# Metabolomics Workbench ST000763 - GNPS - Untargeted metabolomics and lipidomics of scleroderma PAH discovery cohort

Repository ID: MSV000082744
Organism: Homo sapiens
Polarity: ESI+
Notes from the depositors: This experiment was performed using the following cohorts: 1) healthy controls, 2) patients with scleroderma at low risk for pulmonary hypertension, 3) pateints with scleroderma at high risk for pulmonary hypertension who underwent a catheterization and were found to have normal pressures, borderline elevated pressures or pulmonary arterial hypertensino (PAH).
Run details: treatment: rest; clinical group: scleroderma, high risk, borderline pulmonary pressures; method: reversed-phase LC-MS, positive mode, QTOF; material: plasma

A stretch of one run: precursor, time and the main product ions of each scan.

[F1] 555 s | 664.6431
- (264.2682 1)
- (278.2817 1)
- (295.2198 1)
- (367.3358 1)
- (369.3513 12)
- (496.2645 1)
- (496.2771 1)
- (552.3230 1)
- (552.3438 1)
- (565.5674 2)
- (608.3893 1)
- (629.5338 5)
- (646.6454 6)
- (647.5555 2)
- (647.5854 1)
- (662.5074 1)
- (664.6450 100)

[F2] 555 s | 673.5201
- (119.0824 4)
- (135.1307 7)
- (184.0741 5)
- (238.1582 9)
- (264.2642 3)
- (305.3034 7)
- (358.3550 30)
- (369.3490 28)
- (369.3687 31)
- (371.3679 15)
- (548.0273 18)
- (574.3971 60)
- (574.4308 14)
- (638.5863 10)
- (638.6140 100)
- (656.4655 5)
- (673.5244 38)

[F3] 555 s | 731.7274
- (74.0980 21)
- (88.1130 5)
- (89.1093 5)
- (100.1158 6)
- (102.1261 7)
- (184.0734 100)
- (264.2658 13)
- (369.3620 3)
- (614.6028 12)
- (614.6293 25)
- (614.6531 4)
- (618.5247 4)
- (619.5148 5)
- (632.6270 15)
- (671.6024 5)
- (696.4627 5)
- (696.6490 5)
- (713.5832 6)
- (713.6257 10)
- (713.7114 8)

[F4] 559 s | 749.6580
- (59.0635 26)
- (88.1130 7)
- (151.1458 9)
- (163.1457 7)
- (184.0721 12)
- (189.0885 9)
- (189.0967 7)
- (257.2231 7)
- (364.3339 7)
- (492.4787 13)
- (493.5082 8)
- (520.5085 8)
- (521.5114 8)
- (632.6305 47)
- (632.6705 42)
- (650.6431 9)
- (650.6821 100)
- (662.6587 18)
- (680.6106 15)
- (686.6386 9)
- (714.6454 19)
- (732.7657 27)

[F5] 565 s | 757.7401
- (83.0857 1)
- (100.1128 27)
- (184.0746 10)
- (695.7832 1)
- (697.5866 3)
- (724.5456 1)
- (724.5779 1)
- (739.5850 5)
- (757.7429 100)

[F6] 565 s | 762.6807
- (100.1128 24)
- (184.0735 100)
- (185.0749 8)
- (277.2195 5)
- (295.2273 5)
- (369.3515 27)
- (463.3761 12)
- (465.3947 10)
- (489.3922 24)
- (491.4056 4)
- (521.4603 6)
- (549.4880 13)
- (551.4969 5)
- (575.4977 15)
- (577.5219 25)
- (663.4546 13)
- (680.6162 13)
- (680.6414 5)
- (745.6492 5)

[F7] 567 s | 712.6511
- (239.2366 1)
- (313.2753 1)
- (395.3538 1)
- (411.3517 9)
- (413.3768 1)
- (439.3788 43)
- (467.4071 11)
- (495.4413 6)
- (523.4711 5)
- (551.5063 28)
- (579.5353 5)
- (710.8360 1)
- (712.6412 100)

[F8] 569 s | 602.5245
- (88.0772 28)
- (88.1141 100)
- (417.2630 11)
- (525.2331 6)

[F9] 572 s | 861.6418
- (88.0786 1)
- (88.1138 3)
- (100.1145 1)
- (564.4820 1)
- (573.4924 1)
- (574.4902 2)
- (600.5064 1)
- (601.5152 7)
- (602.5217 18)
- (743.4373 1)
- (760.5820 3)
- (774.6098 1)
- (801.4163 1)
- (801.4576 1)
- (844.7089 1)
- (847.6536 1)
- (861.6335 100)

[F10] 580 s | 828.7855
- (236.2367 4)
- (264.2651 11)
- (507.4395 5)
- (509.4564 4)
- (530.5280 16)
- (531.4272 4)
- (533.4559 4)
- (546.5229 4)
- (548.5429 4)
- (557.4499 4)
- (561.4868 16)
- (569.4580 4)
- (571.4699 5)
- (573.4822 9)
- (575.5071 2)
- (587.4951 4)
- (601.5197 6)
- (768.6381 3)
- (810.7633 100)
- (811.6665 3)
- (811.6920 4)
- (828.7783 44)

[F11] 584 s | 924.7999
- (74.0984 1)
- (83.0867 1)
- (100.1131 16)
- (620.4716 1)
- (621.4841 1)
- (622.4865 1)
- (643.4698 1)
- (644.4698 2)
- (646.4837 1)
- (921.8030 2)
- (924.7867 100)

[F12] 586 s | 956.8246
- (88.1130 2)
- (100.1136 2)
- (263.2478 1)
- (611.5011 1)
- (623.4940 2)
- (635.5026 2)
- (659.5043 1)
- (661.5245 1)
- (798.6722 2)
- (857.8271 1)
- (871.6738 3)
- (873.6766 2)
- (873.7170 1)
- (874.6926 43)
- (875.6907 1)
- (898.6648 2)
- (898.6959 4)
- (898.7281 2)
- (939.7433 1)
- (956.8139 100)

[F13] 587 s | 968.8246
- (100.1132 4)
- (203.1788 4)
- (269.2239 5)
- (287.2395 5)
- (337.2719 12)
- (621.4872 20)
- (623.5027 100)
- (645.4943 4)
- (647.5040 87)
- (649.5100 13)
- (649.5435 5)
- (671.5041 22)
- (673.5186 5)
- (899.7155 8)
- (900.7028 6)
- (951.7421 35)
- (965.6605 4)

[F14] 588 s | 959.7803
- (59.0621 5)
- (597.4904 2)
- (599.5080 1)
- (874.6979 16)
- (877.6861 1)
- (899.7062 14)
- (901.7135 7)
- (915.6677 1)
- (959.7804 100)

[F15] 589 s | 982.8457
- (88.1140 2)
- (100.1128 2)
- (823.6504 1)
- (824.6766 4)
- (897.6948 1)
- (899.7150 3)
- (900.7111 47)
- (924.7116 9)
- (965.7214 3)
- (982.8344 100)

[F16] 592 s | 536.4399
- (102.1298 3)
- (119.0820 2)
- (121.0983 4)
- (133.0994 4)
- (145.1008 4)
- (171.1205 6)
- (183.1142 4)
- (185.1329 2)
- (198.0936 2)
- (209.1321 3)
- (263.1834 4)
- (281.0513 14)
- (323.2802 10)
- (326.9607 3)
- (341.0126 4)
- (346.2673 2)
- (363.1684 3)
- (415.0389 8)
- (444.3768 42)
- (503.0925 4)
- (519.1307 3)
- (536.4373 100)

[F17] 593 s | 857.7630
- (261.2209 7)
- (337.2747 13)
- (338.2781 7)
- (558.4604 9)
- (559.4714 45)
- (560.4748 86)
- (561.4874 52)
- (562.4896 100)
- (563.5005 9)
- (564.5078 14)
- (572.4771 6)
- (576.5054 8)
- (586.4927 6)
- (597.4869 28)
- (598.4905 64)
- (599.5037 34)
- (600.5078 87)
- (601.5189 13)
- (602.5212 26)
- (822.7065 12)
- (839.7994 6)
- (840.7133 84)

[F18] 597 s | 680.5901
- (135.1183 2)
- (147.1206 3)
- (161.1321 3)
- (243.2128 3)
- (259.2351 2)
- (277.2148 3)
- (295.2263 5)
- (369.3524 100)
- (495.2560 3)
- (495.2798 4)
- (551.3245 9)
- (607.3958 12)
- (663.4545 33)
- (663.5431 5)
- (663.5790 17)

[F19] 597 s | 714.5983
- (135.1189 5)
- (147.1171 5)
- (149.1353 3)
- (161.1310 3)
- (189.1654 4)
- (219.2124 2)
- (233.2243 3)
- (243.2073 4)
- (245.2108 3)
- (259.2423 3)
- (287.2762 2)
- (367.3376 28)
- (369.3515 100)
- (385.3428 21)
- (714.6037 67)

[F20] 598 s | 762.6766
- (100.1130 23)
- (184.0739 75)
- (185.0767 7)
- (186.0882 4)
- (369.3479 4)
- (551.3228 3)
- (762.6732 100)

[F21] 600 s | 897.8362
- (243.2101 2)
- (261.2211 7)
- (262.2245 3)
- (263.2368 5)
- (264.2399 2)
- (317.2469 2)
- (337.2736 5)
- (338.2769 3)
- (339.2883 4)
- (340.2926 2)
- (574.4897 3)
- (597.4855 36)
- (598.4888 54)
- (599.5002 59)
- (600.5034 78)
- (601.5168 39)
- (602.5191 56)
- (604.5368 3)
- (626.5206 3)
- (862.7347 15)
- (880.7426 100)
- (894.9004 4)

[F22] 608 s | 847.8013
- (263.2373 4)
- (264.2409 2)
- (313.2736 4)
- (547.4719 32)
- (548.4756 53)
- (549.4871 68)
- (550.4896 98)
- (551.5020 9)
- (552.5070 16)
- (573.4873 61)
- (574.4901 100)
- (575.5026 49)
- (576.5046 86)
- (577.5178 7)
- (578.5217 15)
- (601.5179 21)
- (602.5219 49)
- (603.5347 3)
- (604.5367 8)
- (812.7196 8)
- (830.7303 36)
- (845.0499 4)

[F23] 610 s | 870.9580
- (233.1863 13)
- (261.2235 6)
- (313.2628 6)
- (317.2431 4)
- (337.2805 4)
- (547.4824 3)
- (549.4868 12)
- (551.5085 6)
- (571.4719 20)
- (573.4859 78)
- (575.4990 100)
- (577.5120 11)
- (577.5452 3)
- (590.5975 4)
- (597.4852 52)
- (599.5055 40)
- (601.4982 5)
- (601.5205 6)
- (603.5364 20)
- (835.7226 7)
- (852.8053 4)
- (853.7228 62)

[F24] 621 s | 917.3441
- (611.8797 18)
- (612.8841 100)
- (613.8906 75)
- (614.8961 11)
- (917.3433 96)

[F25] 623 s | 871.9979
- (250.2516 13)
- (263.2521 30)
- (313.2741 15)
- (572.4590 10)
- (572.5845 25)
- (573.4977 15)
- (574.4825 17)
- (574.5024 65)
- (574.6002 25)
- (575.5089 100)
- (576.4950 38)
- (597.5009 15)
- (598.4997 36)
- (598.5701 10)
- (599.5096 26)
- (600.4919 28)
- (600.5045 46)
- (600.5831 15)
- (600.6091 10)
- (600.6437 10)
- (853.7841 82)
- (854.8239 49)

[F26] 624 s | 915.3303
- (609.8660 5)
- (610.8723 46)
- (611.8791 49)
- (612.8848 30)
- (613.8901 12)
- (614.8976 2)
- (915.3316 100)

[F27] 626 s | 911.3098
- (339.2912 1)
- (577.5042 3)
- (577.5238 3)
- (599.5055 9)
- (601.5240 11)
- (603.5351 14)
- (605.5524 5)
- (606.8452 16)
- (607.8546 22)
- (608.8642 20)
- (609.8644 16)
- (610.8694 8)
- (611.8765 8)
- (612.8854 5)
- (612.9034 1)
- (627.5386 7)
- (628.5372 2)
- (629.5469 3)
- (865.7773 1)
- (883.7771 6)
- (900.8011 6)
- (911.3071 100)

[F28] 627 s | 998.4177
- (83.0876 2)
- (88.0774 6)
- (88.1135 10)
- (89.1179 1)
- (100.1123 7)
- (102.1248 1)
- (341.0128 2)
- (370.3549 1)
- (371.1035 3)
- (429.0766 1)
- (445.1157 1)
- (589.5166 1)
- (932.7382 5)
- (945.7145 1)
- (956.7647 2)
- (998.4108 100)

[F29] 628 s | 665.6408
- (147.1169 2)
- (161.1324 3)
- (367.3351 8)
- (368.3393 12)
- (369.3516 72)
- (370.3549 100)
- (648.5779 2)

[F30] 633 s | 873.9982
- (559.4634 4)
- (573.4508 4)
- (573.4907 21)
- (574.4890 26)
- (574.5887 6)
- (575.5028 55)
- (576.5092 100)
- (576.6271 7)
- (577.5093 14)
- (578.5218 15)
- (599.5109 27)
- (600.5069 61)
- (600.6128 5)
- (601.5246 4)
- (602.5145 12)
- (602.5438 7)
- (616.6066 4)
- (758.5673 4)
- (786.5880 6)
- (838.7166 4)
- (856.7560 46)
- (856.8470 34)

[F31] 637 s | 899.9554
- (369.3507 25)
- (575.5061 11)
- (577.5244 15)
- (578.5201 38)
- (578.5449 8)
- (598.5749 9)
- (599.4846 14)
- (599.5052 25)
- (599.5266 14)
- (600.5089 97)
- (600.6122 19)
- (601.5210 70)
- (602.5177 100)
- (602.6266 8)
- (604.5386 32)
- (626.5178 24)
- (812.6102 12)
- (864.7393 10)
- (864.7745 12)
- (882.7640 79)
- (882.8017 17)
- (882.8550 33)

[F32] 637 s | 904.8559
- (575.5039 15)
- (577.5143 3)
- (578.5237 3)
- (579.5273 3)
- (601.5177 13)
- (602.5225 45)
- (603.5288 71)
- (604.5385 83)
- (605.5428 100)
- (606.5538 39)
- (607.5591 54)
- (630.5533 4)
- (631.5632 14)
- (633.5826 2)
- (869.7892 2)
- (887.7953 19)

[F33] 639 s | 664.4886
- (147.1165 4)
- (161.1325 4)
- (175.1492 4)
- (243.2113 4)
- (259.2388 3)
- (287.2698 2)
- (367.3304 3)
- (368.1808 2)
- (369.3502 100)
- (377.2538 3)
- (496.2742 3)
- (552.3358 7)
- (608.3909 8)
- (629.5406 12)
- (647.5906 3)

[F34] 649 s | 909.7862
- (59.0631 1)
- (579.5347 12)
- (610.5800 1)
- (627.5336 1)
- (906.8946 1)
- (909.7891 100)

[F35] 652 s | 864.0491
- (563.5371 55)
- (564.5422 100)
- (577.5191 13)
- (578.5203 25)
- (589.5542 43)
- (590.5561 97)
- (603.5238 2)
- (604.5383 4)
- (846.7941 24)

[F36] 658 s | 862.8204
- (561.5211 6)
- (563.5371 34)
- (565.5538 45)
- (575.5009 12)
- (577.5162 9)
- (589.5529 65)
- (591.5679 8)
- (603.5305 5)
- (605.5494 2)
- (617.5851 2)
- (761.5873 2)
- (780.5514 2)
- (785.6654 2)
- (827.7117 2)
- (845.7939 12)
- (862.8120 100)

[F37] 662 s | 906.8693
- (521.4521 4)
- (549.4820 2)
- (551.5014 7)
- (577.5189 18)
- (579.5362 6)
- (603.5345 3)
- (604.5411 8)
- (605.5464 100)
- (606.5544 10)
- (607.5629 75)
- (633.5792 33)
- (635.6041 7)
- (661.6003 3)
- (663.6280 2)
- (889.8107 2)
- (903.9380 3)

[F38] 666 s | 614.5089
- (83.0867 1)
- (100.1129 23)
- (177.1094 1)
- (238.9662 1)
- (252.9875 3)
- (266.9946 2)
- (281.0131 6)
- (295.0273 4)
- (297.0200 1)
- (309.0433 1)
- (459.0018 1)
- (549.3319 2)
- (549.3508 1)
- (563.3455 8)
- (579.3706 9)
- (579.5359 3)
- (579.5583 1)
- (597.3719 3)
- (597.3911 1)
- (597.4457 1)
- (597.4661 2)
- (614.5164 100)

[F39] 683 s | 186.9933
- (54.9405 4)
- (67.9354 4)
- (85.9460 11)
- (98.9725 3)
- (104.9928 74)
- (109.9438 2)
- (110.9535 5)
- (113.9419 3)
- (113.9738 6)
- (123.0858 3)
- (127.9566 67)
- (128.0917 3)
- (145.0961 17)
- (145.9631 9)
- (169.9665 100)
- (186.9941 84)

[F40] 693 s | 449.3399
- (59.0636 42)
- (84.0811 2)
- (88.1155 2)
- (100.1138 2)
- (102.1289 2)
- (223.1143 1)
- (323.2186 2)
- (348.2055 3)
- (350.1776 3)
- (350.3343 2)
- (350.3438 2)
- (362.2274 1)
- (366.1369 2)
- (366.1825 1)
- (366.2043 3)
- (366.2249 3)
- (388.9533 2)
- (389.0167 2)
- (389.0625 2)
- (407.1961 2)
- (414.2847 2)
- (449.3370 100)

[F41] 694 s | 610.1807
- (73.0478 1)
- (147.0645 3)
- (221.0838 9)
- (266.9988 9)
- (281.0506 12)
- (326.9655 1)
- (353.9509 1)
- (355.0713 48)
- (371.0993 3)
- (400.9846 8)
- (415.0335 5)
- (417.9868 2)
- (487.8540 2)
- (489.0508 2)
- (505.8577 3)
- (505.8824 2)
- (549.9434 1)
- (550.1989 2)
- (565.9191 2)
- (577.1464 3)
- (593.1613 3)
- (610.1820 100)

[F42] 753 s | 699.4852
- (579.5335 19)
- (601.5153 27)
- (639.1619 1)
- (699.4914 100)

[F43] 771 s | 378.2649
- (84.0821 2)
- (88.1137 4)
- (100.1136 24)
- (201.0448 10)
- (255.9819 3)
- (256.9649 9)
- (257.9211 3)
- (257.9672 11)
- (279.0934 100)
- (295.1775 7)
- (297.0030 2)
- (378.2617 49)

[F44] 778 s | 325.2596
- (84.0824 10)
- (88.1134 100)
- (100.1135 4)
- (127.0862 11)
- (139.0135 4)
- (181.0603 5)
- (196.1096 4)
- (196.1456 5)
- (208.1712 6)
- (220.9732 4)
- (223.1086 16)
- (224.1061 8)
- (238.1560 19)
- (239.1447 6)
- (241.1230 7)
- (242.1508 5)
- (242.1865 12)
- (264.9858 16)
- (266.1576 4)
- (283.1693 10)
- (308.1673 7)
- (325.2604 77)

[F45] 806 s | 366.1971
- (88.0763 2)
- (88.1136 44)
- (201.0472 10)
- (223.1084 4)
- (279.0936 100)
- (282.1807 4)
- (324.1926 2)
- (366.1996 38)

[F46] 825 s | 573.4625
- (59.0632 22)
- (100.1112 1)
- (252.9863 2)
- (253.9907 1)
- (261.1153 1)
- (453.1825 5)
- (513.1670 2)
- (513.1827 2)
- (513.2301 5)
- (513.2584 5)
- (573.4663 100)

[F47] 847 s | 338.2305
- (83.0869 4)
- (84.0820 7)
- (88.1137 12)
- (100.1131 30)
- (104.9932 3)
- (127.0869 3)
- (167.0739 2)
- (170.0897 2)
- (212.1363 4)
- (237.1303 2)
- (237.1388 3)
- (239.1401 16)
- (254.1492 3)
- (254.1843 5)
- (255.1423 14)
- (277.9627 5)
- (279.0922 3)
- (296.1621 3)
- (296.1925 8)
- (321.1978 3)
- (321.2376 2)
- (338.2323 100)

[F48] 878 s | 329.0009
- (80.9746 3)
- (88.1143 3)
- (98.9853 100)
- (165.0423 3)
- (174.9921 40)
- (176.9893 19)
- (181.0521 5)
- (250.9998 19)
- (252.9978 36)
- (262.9790 6)
- (268.9250 4)
- (270.1430 2)
- (329.0056 97)

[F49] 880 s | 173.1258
- (54.9391 5)
- (69.9619 28)
- (71.9414 24)
- (83.0513 4)
- (85.0387 2)
- (88.0785 7)
- (89.0362 27)
- (90.9763 7)
- (104.9916 12)
- (112.9673 31)
- (113.9508 100)
- (115.0875 2)
- (127.0770 5)
- (131.0809 64)
- (131.9610 3)
- (154.9777 63)
- (173.1284 85)

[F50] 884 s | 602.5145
- (88.0773 8)
- (88.1135 30)
- (100.1123 1)
- (520.2679 1)
- (525.2103 2)
- (537.2561 1)
- (602.5059 100)

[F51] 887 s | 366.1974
- (88.0770 2)
- (88.1136 43)
- (201.0471 11)
- (223.1062 4)
- (279.0934 100)
- (282.1797 2)
- (366.2000 36)

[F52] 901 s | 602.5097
- (88.0770 10)
- (88.1133 30)
- (100.1136 1)
- (525.2219 3)
- (555.2580 1)
- (585.4177 1)
- (602.5038 100)

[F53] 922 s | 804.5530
- (413.2660 50)
- (414.2698 48)
- (621.4845 7)
- (744.4604 7)
- (745.4766 8)
- (804.5498 100)

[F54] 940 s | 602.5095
- (88.0772 9)
- (88.1138 29)
- (100.1126 1)
- (525.2150 2)
- (542.2436 1)
- (602.5038 100)

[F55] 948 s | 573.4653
- (59.0633 22)
- (261.1164 3)
- (513.1779 2)
- (513.2315 1)
- (538.3290 1)
- (573.4645 100)

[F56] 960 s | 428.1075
- (88.0791 4)
- (88.1143 55)
- (100.1132 100)
- (102.1292 72)
- (116.1422 5)
- (128.9561 7)
- (238.9725 3)
- (240.9073 5)
- (247.8902 8)
- (323.9543 18)
- (338.8665 27)
- (345.9816 25)
- (356.8751 19)
- (367.9437 21)
- (367.9989 5)
- (428.1108 79)

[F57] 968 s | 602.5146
- (88.0763 31)
- (88.1136 100)
- (100.1144 4)
- (503.3092 3)
- (525.2198 4)
- (537.2380 2)

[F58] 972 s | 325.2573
- (84.0824 7)
- (88.1133 100)
- (100.1129 3)
- (102.1276 3)
- (127.0866 7)
- (181.0623 5)
- (182.0614 3)
- (196.1416 7)
- (208.1703 9)
- (221.0119 4)
- (222.9715 3)
- (223.1075 20)
- (224.1030 7)
- (238.1550 18)
- (242.1860 9)
- (264.9887 13)
- (266.1491 6)
- (266.1900 6)
- (283.1631 12)
- (308.1625 3)
- (308.2602 4)
- (325.2618 84)

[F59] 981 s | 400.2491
- (74.0987 7)
- (88.0774 14)
- (88.1136 100)
- (100.1131 3)
- (271.1538 6)
- (279.9315 2)
- (339.9709 10)
- (383.2289 3)
- (383.2772 6)
- (400.2485 61)

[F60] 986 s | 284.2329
- (88.1137 100)
- (100.1135 6)
- (114.9628 7)
- (127.0878 7)
- (155.0802 5)
- (164.0082 6)
- (179.9934 4)
- (183.1136 9)
- (197.1277 9)
- (199.1802 15)
- (199.9648 4)
- (201.1597 6)
- (224.0457 7)
- (225.1255 11)
- (239.1449 15)
- (242.1520 8)
- (242.1869 6)
- (249.1554 5)
- (249.1848 5)
- (267.1462 8)
- (267.1727 9)
- (284.2304 72)

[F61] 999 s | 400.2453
- (74.0996 7)
- (88.0774 16)
- (88.1139 100)
- (100.1127 3)
- (271.1530 4)
- (279.9300 3)
- (339.9720 7)
- (383.2282 4)
- (383.2762 5)
- (400.2512 75)

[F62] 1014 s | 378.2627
- (88.1129 4)
- (100.1133 19)
- (201.0449 7)
- (255.9820 3)
- (256.9640 15)
- (257.9261 3)
- (257.9677 19)
- (279.0942 100)
- (295.1465 3)
- (295.1772 4)
- (295.2122 2)
- (297.0105 4)
- (317.9858 2)
- (318.0284 4)
- (378.2643 34)

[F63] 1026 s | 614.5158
- (83.0872 1)
- (100.1132 24)
- (252.9803 2)
- (266.9978 2)
- (281.0146 5)
- (295.0310 2)
- (309.0469 1)
- (341.3034 1)
- (549.3183 1)
- (551.3149 1)
- (563.3403 6)
- (579.3750 7)
- (579.5308 2)
- (597.3832 2)
- (597.4355 1)
- (597.4619 1)
- (614.5144 100)
